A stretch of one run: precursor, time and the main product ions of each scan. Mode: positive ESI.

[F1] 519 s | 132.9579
86.0982; 12%
87.0257; 12%
88.0221; 5%
88.9426; 100%
89.9690; 5%
97.0940; 3%
101.0337; 36%
105.0406; 15%
115.0666; 6%

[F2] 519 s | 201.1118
101.1288; 4%
111.0980; 28%
129.1037; 86%
147.0951; 6%
155.0387; 11%
157.0658; 4%
165.1313; 3%
169.0595; 5%
171.0366; 7%
173.1685; 4%
183.1234; 100%

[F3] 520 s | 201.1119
111.1195; 26%
129.1323; 96%
147.0837; 7%
155.0933; 12%
157.0265; 5%
165.0876; 2%
169.0506; 7%
171.0653; 7%
173.1790; 5%
183.1123; 100%

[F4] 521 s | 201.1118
101.0969; 5%
111.0968; 25%
129.0779; 88%
147.0262; 8%
153.1326; 2%
155.0480; 10%
157.0582; 4%
165.1437; 3%
169.0248; 7%
171.0139; 5%
173.1750; 4%
183.1128; 100%

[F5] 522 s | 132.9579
88.0817; 6%
89.0485; 100%
97.0905; 2%
101.0501; 33%
105.1290; 13%
115.1343; 4%

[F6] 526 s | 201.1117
111.0937; 25%
129.0598; 91%
147.0482; 8%
155.0672; 8%
157.0251; 3%
165.0699; 3%
169.0468; 5%
171.0260; 4%
173.1910; 3%
183.0968; 100%
186.1259; 3%

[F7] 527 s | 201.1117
111.0859; 27%
129.0657; 88%
147.0299; 7%
155.0780; 6%
156.9909; 3%
165.1209; 2%
169.0045; 7%
171.0063; 4%
173.1059; 3%
183.0728; 100%
184.0086; 4%
186.0580; 5%

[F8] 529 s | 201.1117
101.1025; 4%
111.0579; 26%
129.0596; 91%
147.0850; 6%
153.1760; 2%
155.0574; 6%
156.9915; 3%
165.0847; 3%
169.0215; 6%
171.0175; 5%
173.0222; 3%
183.0814; 100%
184.0157; 9%
186.1505; 5%

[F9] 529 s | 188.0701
146.1119; 100%
160.0807; 4%
170.0817; 16%

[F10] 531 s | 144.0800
83.0678; 3%
97.1016; 6%
98.1044; 73%
101.0071; 18%
102.1080; 11%
112.0792; 100%
113.1406; 7%
116.1112; 47%
117.0840; 67%
118.0409; 3%
126.1332; 49%
128.1210; 6%
129.0473; 5%
130.0379; 4%

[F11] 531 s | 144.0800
84.0761; 54%
85.1206; 8%
97.1112; 5%
98.0835; 100%
99.1124; 6%
101.0039; 20%
108.0950; 5%
111.1198; 6%
112.0896; 74%
118.1300; 7%
125.1659; 2%
126.0550; 38%
127.1123; 54%

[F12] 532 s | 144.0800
82.9945; 4%
84.1212; 26%
98.1123; 49%
100.0101; 7%
101.0074; 13%
102.0820; 4%
108.0387; 6%
111.1376; 15%
112.1220; 79%
115.1561; 16%
116.0551; 26%
117.0818; 100%
118.0775; 26%
126.1087; 25%
127.0644; 48%

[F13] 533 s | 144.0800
70.0253; 7%
85.1058; 10%
101.0430; 14%
112.8997; 4%
114.0787; 7%
115.0931; 15%
116.1121; 51%
126.0994; 24%
127.1023; 100%
129.0808; 12%
135.1631; 4%

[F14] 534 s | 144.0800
68.9497; 6%
86.0726; 5%
102.0600; 6%
116.1422; 28%
127.1548; 100%

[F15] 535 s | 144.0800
84.1047; 2%
88.1089; 11%
98.1155; 18%
99.1098; 16%
100.9906; 9%
103.0980; 3%
112.0269; 16%
116.0729; 11%
117.0589; 47%
118.1284; 3%
127.0238; 100%
128.1530; 14%

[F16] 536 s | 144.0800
85.0239; 9%
100.9658; 4%
102.0669; 15%
112.1385; 40%
117.1295; 95%
118.0179; 3%
126.9808; 100%

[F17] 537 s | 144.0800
85.1127; 6%
99.1136; 18%
100.0424; 4%
101.0579; 8%
102.1328; 2%
111.1463; 3%
113.9157; 4%
126.1278; 17%
127.1114; 100%

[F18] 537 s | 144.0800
84.1173; 17%
100.0351; 6%
101.0580; 18%
102.1127; 5%
112.0735; 47%
113.1267; 8%
115.0014; 3%
116.1402; 16%
122.0632; 11%
126.1693; 37%
127.0985; 100%
129.1210; 3%
140.1168; 3%
141.0993; 2%

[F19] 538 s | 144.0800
100.0872; 8%
101.0364; 27%
102.1056; 16%
111.0679; 16%
112.1519; 84%
113.1441; 13%
116.0990; 38%
126.1608; 36%
127.1090; 100%
129.1295; 2%

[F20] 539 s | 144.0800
97.1203; 4%
99.0511; 32%
101.0888; 20%
103.1280; 4%
112.0855; 100%
126.1283; 39%
127.0943; 90%
129.1674; 5%

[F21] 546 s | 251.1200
166.1537; 3%
191.1547; 7%
193.1948; 4%
194.1445; 4%
204.9786; 11%
206.2058; 4%
207.1149; 5%
209.0091; 4%
215.1673; 3%
218.9965; 20%
222.9957; 100%
233.1103; 17%
234.1595; 2%
237.1613; 2%

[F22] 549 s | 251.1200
191.0851; 6%
193.0990; 4%
194.1883; 5%
204.9515; 10%
206.1053; 4%
207.0737; 6%
209.0396; 4%
215.1786; 3%
218.9813; 17%
223.0005; 100%
233.1146; 18%
236.0022; 3%
237.1130; 2%

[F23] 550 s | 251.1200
175.0896; 2%
190.9645; 7%
193.2173; 2%
194.1762; 2%
204.9650; 10%
206.1155; 3%
207.0175; 5%
208.2062; 2%
209.0288; 5%
215.1703; 3%
219.0251; 23%
222.9842; 100%
233.1472; 15%
237.1537; 3%

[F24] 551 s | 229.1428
101.1295; 3%
111.1180; 7%
129.1029; 33%
141.1112; 5%
147.0783; 46%
183.1976; 3%
185.0708; 2%
187.1220; 4%
193.1750; 10%
197.1070; 6%
201.1821; 3%
211.1674; 100%

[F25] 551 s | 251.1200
167.1563; 2%
190.9902; 5%
193.1246; 4%
204.9995; 11%
206.2406; 2%
207.1201; 4%
208.7787; 3%
215.2178; 2%
218.9839; 22%
223.0254; 100%
224.0079; 2%
233.1173; 13%
234.1622; 2%
237.0528; 2%

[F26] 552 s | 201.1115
101.0742; 5%
111.0691; 29%
129.0723; 92%
147.0462; 7%
155.1172; 6%
157.0218; 3%
159.1677; 2%
165.0992; 3%
169.0721; 7%
171.0430; 4%
173.0820; 5%
183.0853; 100%
186.1669; 5%

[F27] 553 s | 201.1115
111.0774; 25%
129.0489; 93%
147.0590; 7%
155.0556; 4%
157.0031; 3%
159.0455; 2%
165.0729; 3%
169.0240; 6%
171.0008; 3%
173.1742; 3%
183.0744; 100%
184.0921; 2%
186.0224; 4%

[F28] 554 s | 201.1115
101.1128; 4%
111.0550; 27%
129.0860; 88%
145.1874; 2%
147.0854; 6%
155.1385; 4%
165.1068; 2%
169.1611; 5%
171.1049; 2%
173.1948; 3%
183.1064; 100%
186.1030; 3%

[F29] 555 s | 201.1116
101.1202; 3%
111.0987; 26%
129.0787; 82%
145.1613; 3%
147.0764; 7%
153.1455; 2%
155.1693; 5%
157.0881; 2%
165.0918; 2%
169.0245; 6%
171.1361; 2%
173.1166; 4%
183.1268; 100%
186.0898; 3%

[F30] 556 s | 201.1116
101.0846; 3%
111.0999; 27%
129.0677; 86%
145.1300; 4%
147.0612; 6%
155.1062; 3%
157.0523; 3%
159.1145; 2%
168.9941; 6%
171.0640; 2%
173.0687; 5%
183.0589; 100%
186.1103; 3%

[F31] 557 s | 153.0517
83.0779; 7%
95.0166; 9%
109.1062; 8%
111.1145; 25%
121.0599; 100%
122.1259; 3%
123.1359; 3%
125.1069; 69%
135.0827; 95%
136.0384; 9%
138.1281; 2%
139.0855; 9%

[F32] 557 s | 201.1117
111.1078; 26%
129.0982; 85%
142.1366; 3%
145.1403; 5%
147.0511; 9%
155.0732; 5%
157.0115; 3%
159.1299; 3%
165.1765; 2%
169.0586; 7%
171.0469; 3%
173.1551; 3%
183.0827; 100%
186.1329; 3%

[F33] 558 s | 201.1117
111.0595; 26%
129.0597; 87%
145.1253; 6%
147.1313; 6%
153.0616; 2%
155.1062; 4%
157.0217; 4%
159.1299; 3%
169.0141; 7%
170.9185; 3%
173.0417; 4%
183.0793; 100%
186.1928; 2%

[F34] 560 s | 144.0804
84.0780; 45%
88.1204; 12%
98.1350; 81%
100.0505; 12%
100.9901; 48%
102.0864; 10%
102.9918; 8%
109.0781; 5%
111.0598; 11%
112.0819; 100%
112.9700; 13%
115.0543; 13%
116.0793; 25%
117.1547; 14%
126.0940; 40%
127.0371; 27%
128.0732; 6%
129.0559; 4%

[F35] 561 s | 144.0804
85.0749; 7%
86.1197; 4%
98.0740; 62%
99.0729; 22%
100.0631; 11%
101.0546; 43%
103.0904; 5%
109.1265; 3%
111.1292; 12%
112.0474; 100%
113.0604; 16%
114.0663; 5%
115.0800; 20%
116.0868; 37%
117.1061; 20%
126.1253; 30%
127.0811; 40%
128.0496; 4%

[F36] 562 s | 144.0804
74.0633; 3%
85.0369; 7%
98.0850; 87%
99.1117; 22%
100.0823; 10%
101.0531; 53%
102.1349; 17%
103.0628; 14%
109.0807; 5%
111.1421; 10%
112.0852; 100%
113.0057; 13%
114.0605; 3%
115.0700; 18%
126.1594; 45%
127.0673; 54%
129.1431; 5%
130.0636; 3%

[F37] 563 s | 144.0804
84.0701; 51%
85.0634; 9%
98.0995; 73%
99.0416; 29%
100.0855; 16%
101.0455; 50%
102.0833; 10%
103.0800; 9%
109.0405; 6%
112.0234; 99%
113.0642; 12%
115.0902; 10%
116.1159; 31%
117.1020; 12%
126.1394; 33%
127.0620; 100%
127.9771; 5%
128.8675; 5%

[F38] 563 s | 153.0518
81.1072; 2%
83.0930; 3%
93.1153; 8%
97.0425; 7%
107.1080; 14%
109.1185; 6%
111.1128; 11%
121.0402; 100%
123.1174; 5%
124.0961; 2%
125.0703; 45%
135.0438; 70%
136.1376; 4%
137.1278; 2%
139.1212; 9%

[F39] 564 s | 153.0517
93.1260; 12%
97.1091; 5%
111.1277; 17%
121.0951; 100%
123.0902; 5%
125.0697; 44%
135.1137; 76%
136.1653; 7%
139.0938; 8%

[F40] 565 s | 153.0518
79.1094; 2%
81.1079; 2%
93.1110; 9%
95.0368; 4%
97.0895; 6%
109.1008; 9%
111.1444; 14%
121.0713; 100%
123.1247; 6%
124.1575; 3%
125.0831; 43%
135.0670; 86%
136.0852; 8%
139.1078; 7%

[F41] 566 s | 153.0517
79.1140; 3%
81.1072; 3%
93.1202; 9%
97.1248; 6%
107.1113; 16%
121.0589; 100%
122.9995; 3%
125.0847; 44%
135.0605; 83%
136.0640; 6%
139.0808; 8%

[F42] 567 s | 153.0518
82.9765; 3%
95.1190; 6%
97.0688; 5%
107.1424; 11%
121.0303; 100%
123.1423; 3%
125.0783; 49%
135.1524; 80%
136.0611; 5%
138.9862; 7%

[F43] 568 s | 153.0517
93.0858; 15%
97.0956; 6%
107.1157; 18%
111.1282; 17%
121.0633; 100%
125.0650; 47%
126.0567; 3%
135.0735; 84%
136.1085; 8%
139.1467; 7%

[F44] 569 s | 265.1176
84.1001; 4%
136.1018; 6%
147.0906; 12%
219.1207; 11%
220.1285; 3%
221.0498; 2%
223.0834; 3%
237.1339; 3%
247.2094; 100%

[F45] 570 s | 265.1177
129.1656; 18%
130.1167; 100%
136.1355; 4%
147.1188; 8%
219.1760; 7%
223.0802; 3%
237.0820; 3%
247.2191; 67%

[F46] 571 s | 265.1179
130.1160; 49%
147.1286; 4%
219.1559; 4%
223.0501; 2%
237.0997; 3%
247.2714; 35%
248.2094; 100%

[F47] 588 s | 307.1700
163.0937; 5%
165.1258; 7%
195.0704; 4%
219.1540; 4%
237.1664; 5%
247.1863; 9%
248.0880; 15%
251.1711; 4%
257.2267; 7%
261.3115; 4%
263.0944; 13%
271.2572; 5%
275.0904; 100%
277.0484; 6%
279.2047; 6%
288.2576; 7%
289.2377; 39%
290.2472; 5%

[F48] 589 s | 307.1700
149.1876; 4%
151.1550; 5%
163.1510; 4%
165.2149; 4%
177.1867; 5%
191.0512; 5%
195.0551; 5%
237.2232; 7%
247.2023; 9%
248.1263; 11%
257.2219; 8%
261.1890; 13%
262.1691; 5%
263.1573; 32%
275.1119; 100%
277.1129; 4%
279.2413; 5%
289.2246; 49%

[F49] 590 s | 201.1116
111.0623; 29%
129.0451; 88%
147.1505; 7%
155.0746; 6%
157.0020; 3%
159.0638; 2%
165.0874; 3%
169.0394; 10%
171.0451; 4%
173.0832; 5%
183.0841; 100%
185.0583; 13%

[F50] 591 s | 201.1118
101.1404; 5%
111.0929; 28%
113.0812; 3%
129.0876; 84%
147.0791; 5%
155.1791; 4%
157.1024; 3%
159.0916; 3%
165.0313; 2%
169.0722; 8%
171.0732; 3%
173.1433; 6%
183.1054; 100%
185.0623; 17%

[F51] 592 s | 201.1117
101.1327; 3%
111.0670; 28%
129.0557; 89%
145.1580; 2%
147.1260; 6%
155.1172; 3%
157.0855; 4%
165.1377; 2%
169.0295; 10%
171.0706; 2%
173.0751; 5%
183.0996; 100%
185.0721; 11%

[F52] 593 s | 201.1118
111.0884; 25%
129.0728; 88%
145.1292; 2%
147.0708; 8%
155.1583; 4%
157.1073; 4%
159.1149; 2%
165.1338; 3%
169.0477; 10%
171.0108; 4%
173.1035; 6%
183.1018; 100%
185.0501; 4%

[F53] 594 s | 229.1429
101.1216; 3%
111.1039; 7%
129.1011; 36%
141.1390; 5%
147.0845; 42%
183.1303; 3%
185.0901; 3%
187.1108; 4%
193.1531; 11%
197.1113; 8%
201.1318; 3%
211.1706; 100%
212.0627; 3%

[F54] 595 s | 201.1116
101.1352; 3%
111.0884; 32%
129.0853; 86%
147.0581; 6%
153.1679; 2%
155.1119; 5%
157.1169; 3%
165.2018; 2%
169.0615; 10%
171.0757; 3%
173.1071; 6%
183.0964; 100%

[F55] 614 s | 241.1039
179.0823; 20%
180.1119; 44%
181.1622; 34%
185.0998; 10%
193.0852; 11%
194.1654; 23%
195.0764; 36%
197.0763; 29%
198.1862; 11%
199.1898; 11%
205.2021; 10%
209.1261; 100%
211.0505; 19%
213.0598; 31%
222.1533; 36%
223.1291; 85%
225.0996; 9%
226.1052; 12%

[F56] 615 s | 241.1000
179.0926; 45%
180.0845; 100%
181.1004; 60%
185.2151; 3%
193.1037; 18%
194.0859; 62%
195.0936; 39%
197.0650; 30%
198.0575; 3%
205.1836; 4%
209.0676; 24%
210.8666; 4%
213.0793; 10%
221.1053; 7%
222.1170; 89%
223.1234; 73%
225.1194; 3%
226.1035; 6%

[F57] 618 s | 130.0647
74.0849; 100%
75.0417; 3%
85.0207; 17%
87.0609; 49%
91.0287; 4%
98.1278; 22%
101.0863; 7%
102.1355; 36%
108.9507; 3%
113.1418; 31%
114.1321; 3%

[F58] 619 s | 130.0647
84.0930; 100%
85.0500; 8%
86.0281; 7%
86.9941; 41%
100.1059; 3%
101.0960; 6%
102.1209; 16%
103.1314; 7%
109.0868; 7%
112.0789; 22%
113.0746; 19%

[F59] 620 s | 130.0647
57.0107; 3%
74.0517; 72%
84.0770; 100%
85.1005; 13%
87.0451; 39%
88.0344; 14%
91.1122; 2%
98.9697; 7%
100.1183; 4%
101.0782; 5%
103.1343; 4%
112.1168; 24%
113.0805; 18%

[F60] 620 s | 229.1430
129.1037; 36%
147.0859; 42%
183.1221; 2%
185.0548; 3%
187.1154; 5%
193.1349; 11%
197.0668; 6%
199.0102; 3%
201.1756; 5%
202.1939; 3%
211.1366; 100%
212.0771; 3%

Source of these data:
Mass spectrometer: LTQ Orbitrap Velos (Thermo Scientific)
Sample: run type: pooled QC
Data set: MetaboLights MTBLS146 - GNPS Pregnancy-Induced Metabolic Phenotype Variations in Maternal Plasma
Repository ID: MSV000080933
